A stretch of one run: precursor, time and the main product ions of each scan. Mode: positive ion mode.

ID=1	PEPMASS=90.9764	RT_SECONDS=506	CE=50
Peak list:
    52.268 11
    56.103 13
    59.716 12
    90.977 100

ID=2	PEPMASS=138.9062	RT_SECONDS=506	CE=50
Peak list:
    80.948 100
    92.110 11
    98.096 5
    111.092 5

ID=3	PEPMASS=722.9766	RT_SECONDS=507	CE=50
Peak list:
    80.948 100
    82.945 19
    229.184 14
    254.822 16
    256.822 27

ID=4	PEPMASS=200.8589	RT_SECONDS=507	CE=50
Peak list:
    49.050 10
    52.595 10
    80.214 11
    80.948 40
    82.945 100
    101.651 11

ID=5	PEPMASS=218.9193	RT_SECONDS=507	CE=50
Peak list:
    80.948 3
    82.945 100
    90.977 19

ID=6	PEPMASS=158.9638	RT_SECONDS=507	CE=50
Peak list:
    90.977 100

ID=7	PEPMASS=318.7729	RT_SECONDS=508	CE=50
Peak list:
    51.269 45
    60.286 42
    82.945 100
    83.022 47
    105.509 42
    113.092 44
    155.720 39
    166.621 43
    169.750 40
    191.431 39
    209.590 39
    211.611 39
    300.378 43

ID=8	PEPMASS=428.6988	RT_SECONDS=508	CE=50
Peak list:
    63.455 35
    80.948 100
    95.556 31
    116.836 34

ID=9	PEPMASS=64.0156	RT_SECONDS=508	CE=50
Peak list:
    45.691 5
    46.670 5
    54.811 5
    59.356 6
    62.499 6
    64.016 100

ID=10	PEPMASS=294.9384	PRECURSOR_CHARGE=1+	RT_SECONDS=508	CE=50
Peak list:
    90.977 100
    158.964 19

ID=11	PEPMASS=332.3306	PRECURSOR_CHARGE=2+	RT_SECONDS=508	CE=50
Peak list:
    72.277 4
    76.279 4
    80.948 99
    90.977 13
    91.054 100
    92.058 7
    95.418 4
    166.038 5
    240.269 20
    332.331 78
    395.025 5
    444.451 5

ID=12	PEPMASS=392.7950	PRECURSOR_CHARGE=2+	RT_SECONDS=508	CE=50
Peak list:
    82.945 100
    86.206 15
    198.861 18
    499.576 18
    539.618 16

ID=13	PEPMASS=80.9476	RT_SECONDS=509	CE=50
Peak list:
    80.948 100

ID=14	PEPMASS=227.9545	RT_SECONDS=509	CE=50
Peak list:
    51.460 2
    52.344 3
    52.491 3
    58.014 3
    90.977 100
    91.980 53
    136.803 2
    147.287 3
    161.576 2
    202.477 2

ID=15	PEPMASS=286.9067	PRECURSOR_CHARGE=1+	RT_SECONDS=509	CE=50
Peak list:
    58.378 5
    82.945 100
    88.979 5
    90.977 38
    91.629 6
    102.456 5
    115.460 5
    121.522 6
    136.591 6

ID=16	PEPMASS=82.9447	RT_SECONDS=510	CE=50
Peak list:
    42.034 32
    45.930 2
    69.090 2
    82.945 100

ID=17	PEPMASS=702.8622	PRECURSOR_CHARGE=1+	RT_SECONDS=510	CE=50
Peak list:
    90.977 100
    158.964 46
    226.951 97

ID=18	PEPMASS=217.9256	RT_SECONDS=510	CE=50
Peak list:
    80.948 100
    82.945 9
    90.977 11

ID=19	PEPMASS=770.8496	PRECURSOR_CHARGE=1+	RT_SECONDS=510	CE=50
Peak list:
    90.977 100
    144.091 2
    158.964 47
    226.951 95
    362.927 6
    382.183 2

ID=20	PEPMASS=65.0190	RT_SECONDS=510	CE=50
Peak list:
    52.465 97
    61.481 100

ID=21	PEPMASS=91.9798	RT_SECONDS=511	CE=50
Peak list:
    44.771 94
    49.637 98
    62.514 91
    66.853 100

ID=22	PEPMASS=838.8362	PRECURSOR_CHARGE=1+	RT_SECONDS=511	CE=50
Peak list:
    90.976 82
    158.964 41
    226.951 100
    362.926 17
    386.705 2
    430.914 4

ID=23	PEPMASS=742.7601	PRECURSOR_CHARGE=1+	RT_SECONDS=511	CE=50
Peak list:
    80.948 100
    82.945 52
    90.977 39
    216.922 78
    218.921 46
    226.952 43
    375.096 18

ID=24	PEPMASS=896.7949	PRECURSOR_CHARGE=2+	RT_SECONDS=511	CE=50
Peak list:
    150.246 5
    157.201 5
    158.964 46
    216.923 60
    226.951 100
    284.914 6
    352.898 41
    362.926 18
    420.887 26
    828.593 4
    1706.877 5
    1770.207 5

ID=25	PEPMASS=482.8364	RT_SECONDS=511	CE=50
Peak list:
    53.300 33
    55.376 29
    82.945 100
    90.977 62
    111.827 35
    218.922 38

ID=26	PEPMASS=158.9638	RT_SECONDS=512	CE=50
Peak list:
    90.977 100

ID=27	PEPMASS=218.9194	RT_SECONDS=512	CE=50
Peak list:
    80.948 2
    82.945 100
    90.977 21

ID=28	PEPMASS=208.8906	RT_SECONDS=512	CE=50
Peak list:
    50.710 15
    54.463 14
    58.405 15
    78.053 16
    80.948 100
    82.945 96

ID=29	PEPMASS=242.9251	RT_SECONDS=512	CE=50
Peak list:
    52.962 93
    53.678 84
    92.343 95
    114.869 100
    144.600 95
    240.517 83

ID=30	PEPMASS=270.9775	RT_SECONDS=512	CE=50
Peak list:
    52.183 22
    53.735 24
    55.330 22
    67.522 22
    70.195 25
    85.655 24
    120.812 24
    135.003 100
    162.628 27

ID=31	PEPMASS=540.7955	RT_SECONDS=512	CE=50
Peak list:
    99.571 52
    108.576 48
    197.886 62
    228.425 100
    237.641 51
    244.064 50
    430.218 54

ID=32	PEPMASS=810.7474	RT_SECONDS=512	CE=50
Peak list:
    90.977 78
    171.936 45
    216.922 100
    218.921 51
    244.820 51
    495.290 45

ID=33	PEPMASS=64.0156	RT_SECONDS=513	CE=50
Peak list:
    43.883 10
    50.343 9
    51.834 10
    52.704 9
    55.255 10
    58.578 9
    64.016 100

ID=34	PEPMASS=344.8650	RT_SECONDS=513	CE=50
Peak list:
    51.907 21
    80.948 100
    82.945 85
    90.977 77
    94.128 16
    139.909 25
    251.967 20
    309.872 21

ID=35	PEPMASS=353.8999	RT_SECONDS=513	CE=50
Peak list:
    80.948 79
    90.977 100
    134.070 49
    198.589 43
    199.294 55

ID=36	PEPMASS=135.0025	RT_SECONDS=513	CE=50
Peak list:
    56.038 76
    94.857 74
    97.982 93
    135.003 100

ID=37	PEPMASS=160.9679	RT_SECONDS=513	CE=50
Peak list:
    55.777 81
    56.152 100
    79.752 77
    88.289 80
    92.672 71
    92.981 98
    109.166 81
    156.641 83

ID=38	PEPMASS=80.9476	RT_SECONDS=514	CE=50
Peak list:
    40.652 2
    49.913 2
    50.244 2
    51.197 2
    61.382 2
    80.948 100

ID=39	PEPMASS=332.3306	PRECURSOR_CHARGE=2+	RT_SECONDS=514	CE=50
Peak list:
    91.054 100
    120.439 2
    240.268 30
    332.331 79

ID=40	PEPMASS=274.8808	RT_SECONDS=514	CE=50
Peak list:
    57.789 23
    80.948 100
    88.824 25
    103.991 28
    125.457 27
    153.566 24

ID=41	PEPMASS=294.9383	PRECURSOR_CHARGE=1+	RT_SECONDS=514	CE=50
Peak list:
    51.190 95
    100.290 100

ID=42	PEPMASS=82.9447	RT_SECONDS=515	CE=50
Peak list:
    42.034 100
    50.366 4
    52.163 4
    53.727 4
    82.945 51

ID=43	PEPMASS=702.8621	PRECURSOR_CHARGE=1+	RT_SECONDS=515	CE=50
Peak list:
    90.976 100
    153.001 2
    158.964 43
    194.124 2
    200.210 2
    226.951 92
    234.286 2
    362.772 2
    551.032 2
    654.206 2

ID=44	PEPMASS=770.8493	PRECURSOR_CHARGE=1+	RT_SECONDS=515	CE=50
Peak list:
    90.976 86
    158.964 46
    226.951 100
    316.135 3
    328.233 3
    362.927 7
    459.688 3
    560.814 3

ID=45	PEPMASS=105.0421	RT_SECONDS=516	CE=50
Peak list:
    53.024 100

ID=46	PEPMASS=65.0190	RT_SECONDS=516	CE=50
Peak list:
    40.763 100
    44.765 87
    51.724 92
    60.177 83

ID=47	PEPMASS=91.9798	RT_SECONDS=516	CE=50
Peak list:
    42.061 100
    44.023 100
    52.055 86
    66.047 87
    74.914 93
    79.928 93

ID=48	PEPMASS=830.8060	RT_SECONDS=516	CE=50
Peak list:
    90.977 100
    124.028 17
    158.964 36
    218.920 41
    226.952 61
    760.089 20

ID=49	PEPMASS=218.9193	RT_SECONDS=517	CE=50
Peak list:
    60.079 4
    82.945 100
    90.977 14
    109.019 3
    115.857 3

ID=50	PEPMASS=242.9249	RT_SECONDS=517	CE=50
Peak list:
    118.014 78
    139.102 71
    178.573 100

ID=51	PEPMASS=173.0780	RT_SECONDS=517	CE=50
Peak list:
    69.197 58
    173.079 100

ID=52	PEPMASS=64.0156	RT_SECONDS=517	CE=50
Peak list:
    42.231 11
    47.878 12
    49.191 12
    50.213 12
    57.682 13
    64.016 100

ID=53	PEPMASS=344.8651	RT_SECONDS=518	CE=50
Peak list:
    80.948 66
    82.945 100
    89.046 43
    135.006 47

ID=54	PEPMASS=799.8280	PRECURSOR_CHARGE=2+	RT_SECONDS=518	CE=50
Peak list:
    161.637 74
    192.754 80
    194.742 83
    531.200 86
    1395.099 100

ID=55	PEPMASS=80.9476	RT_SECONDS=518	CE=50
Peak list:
    50.298 18
    80.948 100

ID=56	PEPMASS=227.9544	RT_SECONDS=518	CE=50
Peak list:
    67.055 21
    90.977 100
    91.980 34

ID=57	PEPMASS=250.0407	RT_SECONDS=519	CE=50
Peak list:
    60.038 40
    96.871 45
    153.999 43
    235.018 100
    250.041 81

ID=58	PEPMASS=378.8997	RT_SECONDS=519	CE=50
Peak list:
    52.542 80
    63.253 77
    65.215 80
    72.434 83
    75.095 72
    128.300 85
    136.699 82
    201.782 100

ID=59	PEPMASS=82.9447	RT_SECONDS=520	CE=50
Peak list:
    42.034 100
    43.579 3
    45.981 3
    58.123 3

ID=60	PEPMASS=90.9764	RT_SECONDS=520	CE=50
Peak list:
    44.576 25
    50.400 26
    80.829 26
    90.977 100

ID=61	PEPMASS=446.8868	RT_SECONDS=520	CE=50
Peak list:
    50.925 88
    52.607 100
    151.576 98

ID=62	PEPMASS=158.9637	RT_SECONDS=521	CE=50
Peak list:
    51.027 8
    51.836 9
    90.976 100
    131.118 9

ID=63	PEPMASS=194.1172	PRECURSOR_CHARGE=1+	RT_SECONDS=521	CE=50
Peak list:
    58.065 30
    107.049 27
    135.044 100
    194.118 56

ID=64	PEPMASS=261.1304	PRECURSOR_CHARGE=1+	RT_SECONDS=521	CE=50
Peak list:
    84.044 18
    86.096 29
    146.992 15
    261.131 100

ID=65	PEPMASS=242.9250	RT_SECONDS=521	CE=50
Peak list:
    58.427 100
    73.438 99
    96.053 100

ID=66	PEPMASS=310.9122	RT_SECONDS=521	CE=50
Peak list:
    115.080 88
    164.742 94
    185.137 85
    198.824 84
    228.432 100
    233.698 86
    250.649 92

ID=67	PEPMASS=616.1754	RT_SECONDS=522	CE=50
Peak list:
    182.124 16
    235.263 18
    293.948 17
    497.146 66
    498.147 95
    557.162 93
    604.442 20
    616.175 100

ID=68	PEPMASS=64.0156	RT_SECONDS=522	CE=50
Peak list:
    46.859 36
    47.831 33
    51.493 36
    52.703 36
    54.071 33
    58.293 41
    60.386 38
    64.016 100

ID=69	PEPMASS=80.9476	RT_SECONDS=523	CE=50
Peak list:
    43.169 29
    45.327 34
    54.320 31
    57.751 34
    80.948 100

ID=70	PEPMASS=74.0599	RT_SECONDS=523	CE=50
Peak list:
    46.065 100
    74.060 8

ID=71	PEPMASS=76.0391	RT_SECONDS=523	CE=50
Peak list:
    42.912 98
    47.040 100

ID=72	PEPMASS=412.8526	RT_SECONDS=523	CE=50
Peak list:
    80.948 100
    90.977 59
    228.424 47
    235.627 40
    312.406 49

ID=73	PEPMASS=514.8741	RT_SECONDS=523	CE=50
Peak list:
    59.042 65
    61.228 81
    61.471 70
    71.779 68
    78.390 100
    97.743 76
    100.058 71
    140.400 72
    153.745 63

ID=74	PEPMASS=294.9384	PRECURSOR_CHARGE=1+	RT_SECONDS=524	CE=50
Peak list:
    52.622 24
    58.284 22
    80.884 30
    90.977 100
    106.064 23
    231.501 24

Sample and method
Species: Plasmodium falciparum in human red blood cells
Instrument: Thermo Orbitrap Exploris 240
Sample: health: infected; strain: PfD7-GFP; dose: 41 µM; material: red blood cells; time: 8 h; chromatography: HILIC; Atlantis Premier BEH Z-HILIC (100 x 2.1mm, 1.7um)
Data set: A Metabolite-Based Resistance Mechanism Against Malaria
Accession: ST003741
